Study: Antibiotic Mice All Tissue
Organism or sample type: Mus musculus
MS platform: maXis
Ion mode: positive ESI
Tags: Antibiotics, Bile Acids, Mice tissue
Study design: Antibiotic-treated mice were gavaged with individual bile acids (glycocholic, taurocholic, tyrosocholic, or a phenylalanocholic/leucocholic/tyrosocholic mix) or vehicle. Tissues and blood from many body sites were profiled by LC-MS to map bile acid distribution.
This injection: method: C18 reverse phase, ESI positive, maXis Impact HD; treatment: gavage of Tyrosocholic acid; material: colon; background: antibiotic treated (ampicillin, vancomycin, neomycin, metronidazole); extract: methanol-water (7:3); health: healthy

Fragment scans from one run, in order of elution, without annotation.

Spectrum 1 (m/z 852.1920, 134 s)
[86.097,4]; [116.067,3]; [168.067,5]; [185.167,9]; [187.141,3]; [190.057,2]; [205.122,2]; [211.056,3]; [213.102,2]; [229.156,14]; [231.170,100]; [232.175,9]; [319.124,2]; [319.178,2]; [366.141,4]; [454.207,3]; [509.351,2]; [525.139,2]; [621.958,3]; [622.036,29]; [623.029,9]; [623.143,2]

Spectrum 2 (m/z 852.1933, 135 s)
[86.067,2]; [86.098,9]; [116.072,7]; [118.062,3]; [118.092,3]; [136.072,2]; [145.052,3]; [164.076,2]; [172.049,2]; [185.163,7]; [204.085,2]; [229.152,12]; [231.169,100]; [232.176,10]; [317.050,3]; [347.117,4]; [390.156,2]; [621.956,3]; [622.030,39]; [645.173,2]; [827.266,3]

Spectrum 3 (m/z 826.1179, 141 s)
[130.055,2]; [138.060,3]; [146.060,3]; [188.070,50]; [189.075,5]; [205.098,18]; [206.102,3]; [622.031,100]; [622.987,2]; [623.035,10]; [624.044,4]

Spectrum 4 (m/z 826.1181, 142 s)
[146.060,3]; [188.070,63]; [189.073,5]; [204.086,3]; [205.096,23]; [206.099,7]; [621.866,2]; [621.928,2]; [622.029,100]; [623.033,13]; [624.045,3]

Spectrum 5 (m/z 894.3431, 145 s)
[106.065,5]; [116.073,5]; [136.063,5]; [138.059,8]; [139.053,5]; [143.075,5]; [180.083,5]; [186.077,6]; [188.064,10]; [204.083,6]; [205.095,15]; [216.039,5]; [252.083,4]; [290.117,5]; [324.168,6]; [332.079,8]; [417.170,5]; [446.172,5]; [482.235,5]; [490.081,5]; [751.282,5]; [894.342,100]

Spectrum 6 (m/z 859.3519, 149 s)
[127.028,7]; [138.055,13]; [145.050,10]; [163.059,65]; [164.064,9]; [168.066,12]; [173.089,18]; [204.086,100]; [274.091,22]; [274.142,6]; [292.105,13]; [325.113,30]; [366.143,33]; [367.146,5]; [454.215,8]; [528.200,12]; [529.196,5]; [532.268,6]; [534.258,5]; [704.351,66]; [705.341,17]; [706.347,6]

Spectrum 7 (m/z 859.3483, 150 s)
[127.037,5]; [145.048,11]; [163.059,41]; [168.067,6]; [173.091,27]; [186.077,8]; [204.087,100]; [205.089,11]; [274.135,7]; [325.111,24]; [366.141,46]; [367.142,6]; [431.214,7]; [454.232,10]; [501.268,5]; [528.197,28]; [532.258,12]; [533.253,5]; [690.249,11]; [704.343,46]; [705.343,24]; [852.290,6]

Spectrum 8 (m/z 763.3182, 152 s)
[138.054,10]; [145.049,11]; [163.062,22]; [168.067,17]; [173.090,24]; [174.093,4]; [186.073,13]; [204.086,100]; [205.088,7]; [213.123,5]; [274.138,6]; [301.190,4]; [366.141,24]; [431.210,7]; [502.274,4]; [532.253,7]; [533.271,4]; [535.241,5]; [704.347,30]; [705.342,9]; [760.424,10]; [761.415,7]

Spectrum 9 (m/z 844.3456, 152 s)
[126.054,9]; [145.047,13]; [163.060,37]; [164.064,9]; [168.063,11]; [173.088,15]; [204.086,100]; [205.093,11]; [274.129,9]; [295.094,16]; [325.107,13]; [366.144,21]; [367.138,10]; [454.231,8]; [455.226,7]; [501.257,12]; [528.189,18]; [532.257,13]; [534.258,8]; [668.335,7]; [704.347,41]; [705.344,10]

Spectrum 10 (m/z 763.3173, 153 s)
[127.037,10]; [145.050,9]; [163.061,32]; [168.065,6]; [173.092,26]; [186.073,9]; [204.085,100]; [205.091,15]; [241.075,5]; [274.137,13]; [295.099,6]; [329.184,8]; [366.135,29]; [431.212,13]; [501.271,15]; [532.257,11]; [704.347,32]; [705.364,11]; [706.347,7]; [760.412,20]; [761.386,6]; [761.432,11]

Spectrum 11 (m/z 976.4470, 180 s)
[145.048,6]; [154.052,6]; [185.127,6]; [186.074,6]; [204.088,11]; [209.074,6]; [238.083,6]; [255.143,7]; [302.204,7]; [334.151,5]; [344.178,6]; [371.198,7]; [396.061,5]; [400.107,6]; [408.095,6]; [460.288,6]; [464.171,7]; [495.169,7]; [589.289,6]; [591.272,6]; [893.531,6]; [976.444,100]

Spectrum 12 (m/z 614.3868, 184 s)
[84.082,14]; [129.104,13]; [136.072,7]; [155.115,8]; [169.133,8]; [171.113,21]; [185.128,7]; [197.132,6]; [197.162,15]; [215.139,100]; [217.125,7]; [244.091,7]; [302.171,7]; [303.193,7]; [312.152,8]; [312.191,10]; [313.222,15]; [355.202,11]; [372.259,10]; [382.247,9]; [400.251,20]; [614.392,37]

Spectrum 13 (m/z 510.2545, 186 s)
[129.103,17]; [131.079,10]; [136.076,14]; [157.062,21]; [175.069,30]; [201.121,16]; [203.067,85]; [204.069,11]; [213.125,13]; [215.137,13]; [240.132,22]; [244.092,11]; [258.137,17]; [260.088,100]; [261.091,11]; [268.128,14]; [286.134,11]; [327.164,39]; [328.170,13]; [345.177,32]; [373.168,42]; [447.216,20]

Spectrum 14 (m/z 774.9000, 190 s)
[187.107,9]; [204.085,10]; [222.079,16]; [241.082,12]; [259.092,18]; [316.101,10]; [342.127,53]; [343.132,18]; [360.137,36]; [387.156,11]; [389.229,12]; [409.223,9]; [413.164,100]; [414.169,30]; [431.175,81]; [432.185,13]; [599.263,10]; [640.356,18]; [670.304,34]; [771.395,12]; [772.335,10]; [773.400,10]

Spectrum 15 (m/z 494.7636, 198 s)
[110.071,12]; [120.083,12]; [136.074,32]; [143.115,11]; [172.116,10]; [173.095,18]; [173.130,15]; [184.079,10]; [187.112,10]; [213.124,26]; [217.118,100]; [218.122,26]; [231.099,10]; [235.115,11]; [237.133,16]; [253.119,18]; [265.088,20]; [333.171,11]; [351.176,18]; [448.237,14]; [464.254,11]; [466.262,12]

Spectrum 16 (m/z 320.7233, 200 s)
[84.078,11]; [86.095,10]; [87.100,5]; [112.039,4]; [120.078,9]; [129.099,16]; [130.085,27]; [143.116,62]; [144.119,4]; [147.111,37]; [148.114,4]; [171.112,4]; [175.120,11]; [177.056,4]; [181.135,4]; [185.166,9]; [199.183,7]; [209.128,4]; [213.160,4]; [226.155,9]; [244.164,100]; [245.170,8]

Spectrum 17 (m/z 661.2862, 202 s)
[86.095,13]; [104.054,5]; [155.082,8]; [171.112,4]; [172.038,10]; [187.108,100]; [188.109,13]; [190.048,5]; [199.178,6]; [203.067,4]; [208.062,4]; [209.100,5]; [213.126,4]; [213.160,6]; [215.137,8]; [231.061,27]; [240.138,5]; [310.105,4]; [312.157,5]; [316.150,10]; [344.142,38]; [345.146,5]

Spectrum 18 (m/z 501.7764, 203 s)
[86.095,15]; [129.102,84]; [136.073,13]; [143.121,19]; [157.098,100]; [159.110,11]; [171.112,21]; [183.107,14]; [185.096,22]; [185.129,11]; [187.105,18]; [199.181,20]; [215.136,26]; [219.134,13]; [229.119,12]; [244.131,18]; [254.110,11]; [284.189,13]; [303.146,12]; [347.222,11]; [413.203,22]; [462.243,18]

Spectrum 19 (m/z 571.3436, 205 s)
[116.072,11]; [120.084,22]; [155.083,17]; [156.074,11]; [162.056,15]; [183.151,37]; [187.109,11]; [188.035,12]; [197.127,11]; [198.124,30]; [211.144,30]; [213.087,11]; [215.135,12]; [226.116,100]; [227.117,23]; [252.123,11]; [309.156,15]; [327.167,34]; [343.197,33]; [440.250,26]; [458.263,35]; [459.257,11]

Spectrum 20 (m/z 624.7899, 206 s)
[157.133,10]; [185.127,10]; [622.029,100]; [623.033,16]

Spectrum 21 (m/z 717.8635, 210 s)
[141.063,6]; [169.064,7]; [186.088,100]; [187.094,12]; [190.045,9]; [203.105,7]; [215.143,7]; [226.118,16]; [227.119,6]; [234.144,8]; [271.179,17]; [299.170,62]; [300.168,12]; [310.192,6]; [335.191,10]; [339.215,6]; [352.094,9]; [450.218,16]; [568.787,12]; [625.339,8]; [677.341,11]; [715.376,8]

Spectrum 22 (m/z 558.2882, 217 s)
[127.086,39]; [155.080,33]; [160.080,30]; [162.054,94]; [177.055,17]; [190.048,100]; [191.047,17]; [205.100,47]; [208.061,53]; [215.138,26]; [228.124,28]; [229.150,31]; [233.098,27]; [272.101,22]; [272.172,25]; [316.079,25]; [334.088,33]; [352.101,18]; [413.739,21]; [533.284,17]; [555.306,17]; [558.287,18]

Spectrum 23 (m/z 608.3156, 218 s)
[101.072,46]; [120.082,34]; [215.137,21]; [231.112,55]; [244.166,67]; [249.124,100]; [259.106,54]; [260.110,20]; [263.137,40]; [276.131,36]; [319.185,38]; [347.184,22]; [355.196,21]; [373.210,21]; [387.166,71]; [388.165,20]; [405.178,63]; [463.120,27]; [494.244,26]; [502.249,36]; [568.301,25]; [601.318,34]

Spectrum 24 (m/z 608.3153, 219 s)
[120.082,38]; [206.101,42]; [208.058,21]; [215.136,25]; [231.111,51]; [244.164,82]; [249.122,100]; [259.110,80]; [260.105,24]; [263.140,70]; [276.137,48]; [277.118,35]; [319.188,60]; [347.181,95]; [373.207,22]; [387.166,92]; [405.178,39]; [463.125,25]; [494.253,33]; [495.268,25]; [502.249,34]; [601.318,29]

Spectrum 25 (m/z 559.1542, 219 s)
[86.097,11]; [127.038,5]; [129.099,5]; [136.075,8]; [147.117,5]; [162.054,100]; [163.060,5]; [167.118,5]; [174.055,6]; [177.055,6]; [183.113,7]; [187.108,5]; [190.050,31]; [192.068,6]; [205.094,7]; [208.059,13]; [215.134,5]; [227.100,6]; [245.125,4]; [249.128,4]; [255.142,5]; [269.151,4]

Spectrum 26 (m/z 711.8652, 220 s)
[185.164,14]; [203.118,2]; [213.159,12]; [229.153,100]; [230.157,12]; [328.185,5]; [415.212,2]; [711.867,4]

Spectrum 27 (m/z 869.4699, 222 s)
[187.109,15]; [207.068,14]; [208.063,15]; [313.183,13]; [334.087,19]; [341.222,17]; [442.228,14]; [457.204,22]; [542.289,26]; [553.257,40]; [554.265,17]; [570.284,75]; [571.293,26]; [638.349,27]; [655.390,16]; [656.372,17]; [666.336,62]; [667.348,16]; [683.308,17]; [683.373,100]; [684.379,37]; [869.468,25]

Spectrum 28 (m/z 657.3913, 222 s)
[120.079,15]; [147.073,55]; [173.130,15]; [177.050,15]; [183.115,27]; [198.131,21]; [200.139,80]; [211.143,17]; [213.128,14]; [217.117,14]; [219.148,14]; [227.170,16]; [228.133,79]; [229.148,25]; [243.131,18]; [260.161,31]; [285.153,15]; [294.178,14]; [296.193,17]; [331.082,100]; [398.239,37]; [430.263,24]

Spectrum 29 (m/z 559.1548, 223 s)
[86.099,7]; [110.070,6]; [120.078,4]; [136.077,11]; [144.048,4]; [162.054,100]; [163.060,13]; [173.127,5]; [177.053,4]; [190.050,37]; [197.128,4]; [201.121,6]; [208.061,11]; [209.059,7]; [212.146,4]; [213.124,5]; [215.139,9]; [217.080,7]; [229.087,4]; [229.119,7]; [299.098,4]; [316.078,5]

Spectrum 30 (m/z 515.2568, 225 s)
[104.052,23]; [105.056,8]; [120.080,37]; [136.074,24]; [147.110,19]; [159.087,9]; [171.109,10]; [187.070,8]; [187.108,10]; [201.118,11]; [206.100,29]; [215.138,17]; [251.120,100]; [252.121,12]; [279.112,17]; [282.146,15]; [285.155,9]; [286.141,8]; [371.175,9]; [428.254,10]; [446.260,41]; [447.270,11]

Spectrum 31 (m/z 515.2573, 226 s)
[120.081,39]; [132.081,14]; [136.075,16]; [157.130,16]; [177.055,16]; [187.103,21]; [187.129,11]; [199.181,13]; [201.120,18]; [203.119,17]; [206.098,29]; [211.142,14]; [215.139,13]; [228.133,13]; [245.124,16]; [248.163,32]; [251.117,100]; [252.123,29]; [279.117,34]; [300.154,11]; [383.190,12]; [446.259,49]

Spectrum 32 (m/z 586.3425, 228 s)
[117.035,4]; [120.085,4]; [145.031,8]; [147.044,21]; [169.132,4]; [177.054,100]; [178.059,8]; [183.150,14]; [186.121,12]; [201.125,7]; [211.142,5]; [213.121,10]; [214.120,7]; [217.136,9]; [221.110,4]; [233.146,5]; [241.116,5]; [245.130,10]; [246.097,5]; [359.168,7]; [441.190,5]; [473.260,4]

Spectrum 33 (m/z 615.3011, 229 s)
[145.028,5]; [177.053,100]; [178.057,9]; [217.135,4]; [244.126,4]; [265.154,12]; [291.131,3]; [441.189,24]; [442.192,4]; [467.164,2]

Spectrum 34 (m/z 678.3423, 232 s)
[86.098,9]; [120.079,10]; [136.075,12]; [175.106,21]; [177.055,12]; [186.086,12]; [186.123,12]; [189.124,12]; [193.099,29]; [207.070,13]; [215.136,15]; [229.156,13]; [232.130,11]; [235.107,53]; [236.107,17]; [247.066,11]; [263.102,100]; [277.141,10]; [303.165,19]; [376.187,57]; [396.153,10]; [447.225,12]

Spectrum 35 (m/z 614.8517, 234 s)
[120.082,11]; [157.133,14]; [169.100,12]; [177.054,87]; [201.122,67]; [203.099,16]; [207.066,12]; [211.151,11]; [213.092,11]; [215.137,12]; [216.137,12]; [217.149,13]; [229.118,100]; [229.151,21]; [242.191,16]; [243.136,15]; [258.142,15]; [285.157,13]; [330.166,20]; [353.088,12]; [387.194,15]; [502.275,20]

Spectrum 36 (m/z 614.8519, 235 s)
[101.069,9]; [129.100,26]; [159.074,12]; [177.055,100]; [185.125,12]; [187.111,14]; [200.138,10]; [201.123,39]; [202.124,11]; [211.143,9]; [215.139,10]; [217.138,10]; [229.116,53]; [229.154,39]; [230.116,13]; [230.154,16]; [242.187,10]; [258.147,11]; [326.155,9]; [330.165,10]; [387.183,15]; [502.282,9]

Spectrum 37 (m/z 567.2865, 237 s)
[136.075,100]; [137.080,8]; [166.058,4]; [193.094,7]; [207.122,5]; [209.103,4]; [235.118,28]; [265.117,61]; [266.122,9]; [292.131,6]; [293.112,30]; [294.118,5]; [306.156,7]; [340.195,9]; [350.132,17]; [350.183,5]; [351.140,4]; [403.162,4]; [419.237,6]; [437.250,54]; [438.252,12]; [550.329,5]

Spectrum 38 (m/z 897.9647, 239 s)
[86.097,4]; [177.056,9]; [190.053,6]; [215.138,4]; [229.151,100]; [230.160,12]; [309.106,5]; [316.075,5]; [328.220,4]; [334.098,4]; [336.106,7]; [352.108,6]; [444.271,7]; [472.276,5]; [498.289,4]; [521.156,7]; [559.148,9]; [658.167,4]; [680.370,10]; [697.187,4]; [896.458,5]; [897.975,11]

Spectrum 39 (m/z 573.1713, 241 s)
[86.096,4]; [119.051,3]; [120.081,4]; [129.101,3]; [147.043,5]; [157.064,2]; [162.055,100]; [163.058,7]; [175.039,8]; [175.118,4]; [177.055,3]; [183.112,4]; [186.088,3]; [189.084,2]; [190.049,31]; [191.049,5]; [207.067,25]; [208.060,14]; [222.074,4]; [229.132,3]; [230.116,3]; [281.153,3]

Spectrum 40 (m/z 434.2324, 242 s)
[102.056,18]; [120.084,38]; [128.072,16]; [129.104,39]; [136.076,29]; [158.094,13]; [175.117,50]; [181.050,16]; [184.069,22]; [195.045,15]; [197.122,26]; [213.050,20]; [215.114,14]; [215.143,13]; [217.081,14]; [226.119,15]; [232.141,44]; [243.141,19]; [245.080,16]; [325.069,28]; [345.224,100]; [346.228,15]

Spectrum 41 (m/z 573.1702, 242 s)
[86.098,3]; [109.028,6]; [120.076,5]; [124.043,3]; [127.049,3]; [136.073,5]; [147.111,3]; [148.040,3]; [162.055,100]; [163.057,12]; [175.041,6]; [177.055,3]; [190.047,28]; [191.049,9]; [207.064,11]; [208.056,11]; [209.082,3]; [213.086,3]; [222.074,12]; [227.102,5]; [229.115,5]; [263.135,3]

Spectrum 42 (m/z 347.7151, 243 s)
[86.098,18]; [110.071,60]; [116.069,8]; [132.103,10]; [138.066,10]; [157.132,9]; [178.131,24]; [187.140,12]; [188.117,7]; [203.136,13]; [207.112,7]; [223.153,44]; [224.157,7]; [226.127,8]; [233.143,9]; [242.145,7]; [251.150,100]; [252.152,11]; [268.175,13]; [302.159,12]; [343.133,10]; [344.168,30]

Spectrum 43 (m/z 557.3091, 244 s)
[132.099,28]; [136.039,57]; [136.076,29]; [183.149,23]; [186.086,17]; [215.137,31]; [223.108,99]; [229.155,28]; [231.112,28]; [231.168,38]; [249.122,24]; [251.102,63]; [265.154,16]; [269.123,20]; [328.188,15]; [370.177,17]; [380.143,55]; [398.166,100]; [493.234,15]; [497.239,15]; [511.253,37]; [555.278,41]

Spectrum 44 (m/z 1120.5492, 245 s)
[186.072,6]; [207.062,14]; [227.163,6]; [316.083,6]; [352.104,7]; [380.147,20]; [398.163,14]; [493.237,11]; [497.239,7]; [628.328,94]; [629.329,26]; [630.335,8]; [741.406,13]; [742.416,7]; [762.341,6]; [870.467,8]; [890.391,16]; [891.382,6]; [989.479,12]; [990.469,7]; [1103.535,7]; [1120.545,100]

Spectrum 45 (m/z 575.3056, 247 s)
[116.069,3]; [120.082,10]; [147.079,3]; [159.093,4]; [175.038,9]; [190.048,3]; [207.029,4]; [207.064,100]; [208.065,18]; [215.137,4]; [233.164,15]; [234.166,3]; [261.161,5]; [263.136,3]; [272.172,10]; [330.165,4]; [351.110,5]; [369.113,3]; [376.186,3]; [428.261,5]; [429.273,5]; [473.290,5]

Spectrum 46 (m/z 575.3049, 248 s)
[120.082,24]; [130.064,11]; [147.105,12]; [162.052,10]; [166.088,11]; [169.131,11]; [171.104,11]; [185.123,10]; [187.108,12]; [207.066,100]; [208.067,18]; [215.136,12]; [233.163,42]; [255.141,10]; [261.162,10]; [263.108,20]; [284.188,11]; [342.187,10]; [428.260,19]; [473.299,19]; [491.308,33]; [573.286,21]

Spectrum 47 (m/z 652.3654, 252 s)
[185.164,41]; [213.159,100]; [215.137,19]; [229.154,47]; [314.205,43]; [339.169,36]; [341.183,18]; [369.177,60]; [374.243,22]; [387.190,43]; [405.199,23]; [452.251,40]; [464.254,17]; [482.261,71]; [483.266,19]; [500.273,44]; [518.281,28]; [567.318,53]; [597.326,61]; [598.330,27]; [633.349,21]; [652.373,20]

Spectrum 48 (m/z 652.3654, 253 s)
[185.162,53]; [213.156,98]; [215.137,27]; [229.155,69]; [263.136,27]; [314.208,84]; [339.170,53]; [359.196,34]; [369.179,77]; [387.188,71]; [405.201,57]; [406.200,24]; [452.254,45]; [482.267,64]; [483.267,30]; [500.271,46]; [518.287,42]; [567.313,65]; [597.323,100]; [598.333,35]; [633.343,42]; [652.368,26]

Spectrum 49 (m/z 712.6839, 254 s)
[136.073,26]; [159.088,12]; [177.058,9]; [187.106,12]; [207.061,9]; [207.112,13]; [208.061,10]; [229.153,14]; [230.109,10]; [235.110,15]; [249.155,100]; [250.158,17]; [277.154,61]; [278.156,14]; [348.185,37]; [356.210,10]; [357.171,10]; [364.147,9]; [446.263,10]; [462.263,19]; [709.372,34]; [710.373,31]

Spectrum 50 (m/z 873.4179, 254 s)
[86.096,10]; [207.063,10]; [208.059,7]; [231.164,14]; [256.159,15]; [273.075,8]; [360.102,10]; [373.242,8]; [388.097,41]; [389.103,8]; [455.177,7]; [473.184,25]; [474.197,7]; [501.181,83]; [502.178,14]; [572.162,9]; [572.218,100]; [573.221,24]; [574.218,10]; [643.256,57]; [644.261,12]; [756.336,12]

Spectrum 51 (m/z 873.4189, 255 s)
[207.061,22]; [229.151,16]; [231.062,18]; [231.176,12]; [256.169,20]; [273.069,21]; [352.102,10]; [357.149,10]; [373.244,11]; [388.095,53]; [389.102,13]; [473.186,21]; [480.273,14]; [501.180,58]; [502.179,18]; [572.216,100]; [573.213,12]; [573.241,21]; [574.219,17]; [643.259,100]; [644.257,24]; [756.336,14]

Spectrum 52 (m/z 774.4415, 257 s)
[126.019,5]; [208.062,6]; [229.117,7]; [229.151,31]; [247.148,6]; [355.256,10]; [433.209,11]; [447.222,7]; [462.268,28]; [463.276,6]; [480.274,100]; [481.189,6]; [481.284,54]; [482.277,6]; [498.287,29]; [499.282,12]; [516.299,9]; [518.294,8]; [528.271,6]; [546.294,40]; [547.297,12]; [774.441,16]

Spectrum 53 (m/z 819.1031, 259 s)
[177.055,18]; [192.065,7]; [207.065,20]; [215.135,7]; [235.144,14]; [236.145,9]; [237.122,9]; [265.150,23]; [266.152,7]; [291.131,7]; [300.076,9]; [318.099,7]; [336.110,12]; [355.157,11]; [411.191,100]; [412.191,18]; [437.165,14]; [462.259,7]; [508.243,22]; [518.237,7]; [519.216,8]; [536.230,30]

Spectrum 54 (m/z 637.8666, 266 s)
[136.076,11]; [171.148,10]; [199.144,13]; [199.179,55]; [200.182,10]; [207.112,6]; [208.070,6]; [213.122,6]; [213.156,8]; [227.176,100]; [228.180,11]; [235.147,6]; [244.164,5]; [263.138,5]; [281.220,7]; [326.244,46]; [327.246,16]; [362.205,6]; [397.322,8]; [425.314,16]; [426.314,6]; [588.373,5]

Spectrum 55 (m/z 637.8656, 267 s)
[86.096,7]; [136.074,8]; [171.148,14]; [199.145,14]; [199.179,56]; [200.183,8]; [213.157,6]; [227.174,100]; [228.175,11]; [235.143,4]; [263.137,6]; [312.224,7]; [326.241,46]; [327.243,9]; [344.173,4]; [362.205,6]; [376.218,5]; [397.315,6]; [425.311,11]; [426.313,4]; [489.299,6]; [588.379,4]

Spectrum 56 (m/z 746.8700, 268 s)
[136.066,5]; [185.170,5]; [187.106,16]; [198.094,5]; [203.103,100]; [204.112,7]; [207.069,9]; [208.060,9]; [213.162,8]; [219.138,5]; [229.159,5]; [230.114,5]; [231.072,5]; [231.165,5]; [284.191,5]; [308.214,5]; [316.195,14]; [345.146,5]; [353.229,13]; [362.239,6]; [586.330,5]; [745.365,6]

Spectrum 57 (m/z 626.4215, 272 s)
[120.083,9]; [129.106,10]; [147.113,8]; [149.056,11]; [159.097,10]; [177.051,12]; [181.046,10]; [191.071,8]; [199.174,8]; [211.140,8]; [215.144,12]; [216.135,14]; [217.128,10]; [227.177,10]; [229.147,8]; [298.208,16]; [416.221,8]; [494.194,11]; [622.030,13]; [623.032,100]; [624.035,33]; [626.421,14]

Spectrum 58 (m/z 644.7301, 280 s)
[86.097,39]; [136.076,18]; [173.127,19]; [177.055,18]; [183.112,20]; [201.123,20]; [207.062,17]; [212.104,41]; [244.164,100]; [296.198,21]; [313.190,25]; [325.187,21]; [326.230,15]; [357.244,16]; [367.117,30]; [385.251,17]; [417.164,21]; [453.239,23]; [526.292,14]; [569.388,16]; [627.345,19]; [640.445,21]

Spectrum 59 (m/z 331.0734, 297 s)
[83.975,5]; [91.052,5]; [92.071,6]; [120.085,4]; [121.066,5]; [128.005,5]; [154.064,4]; [159.020,11]; [166.064,11]; [173.045,5]; [180.016,4]; [182.058,22]; [183.063,5]; [183.098,7]; [185.139,5]; [194.063,12]; [224.097,4]; [228.048,100]; [229.051,19]; [233.077,4]; [258.112,4]; [273.041,5]

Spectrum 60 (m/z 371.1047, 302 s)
[95.045,6]; [116.040,5]; [117.070,7]; [120.084,4]; [133.098,5]; [138.068,5]; [155.080,5]; [161.040,7]; [166.059,9]; [167.068,5]; [182.061,15]; [185.134,5]; [186.129,4]; [187.114,4]; [188.027,5]; [189.100,4]; [203.150,6]; [228.047,100]; [229.047,11]; [230.041,13]; [243.941,5]

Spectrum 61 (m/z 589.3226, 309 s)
[109.103,13]; [116.068,13]; [129.104,10]; [136.073,17]; [176.106,12]; [177.056,28]; [197.137,8]; [200.140,13]; [214.089,9]; [218.155,29]; [220.097,100]; [222.059,13]; [229.155,9]; [237.088,9]; [271.177,12]; [289.192,9]; [301.158,11]; [307.094,9]; [325.111,20]; [333.184,11]; [414.221,9]; [416.332,14]

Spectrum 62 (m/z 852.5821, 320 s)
[115.081,4]; [155.072,3]; [203.098,4]; [213.174,3]; [215.133,6]; [229.150,9]; [261.123,3]; [290.213,3]; [361.283,55]; [362.275,11]; [365.315,4]; [379.222,5]; [379.293,100]; [380.246,5]; [380.293,33]; [381.300,4]; [383.321,9]; [474.293,5]; [486.203,3]; [496.264,10]; [593.840,3]; [701.295,4]

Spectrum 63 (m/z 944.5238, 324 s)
[129.055,17]; [141.019,12]; [147.064,14]; [149.136,8]; [159.029,10]; [175.150,15]; [189.169,10]; [203.179,16]; [215.182,18]; [217.196,21]; [221.191,11]; [257.221,9]; [273.089,8]; [309.114,18]; [323.092,12]; [405.349,8]; [423.362,61]; [424.362,15]; [441.372,100]; [442.377,33]; [599.382,14]; [599.408,19]
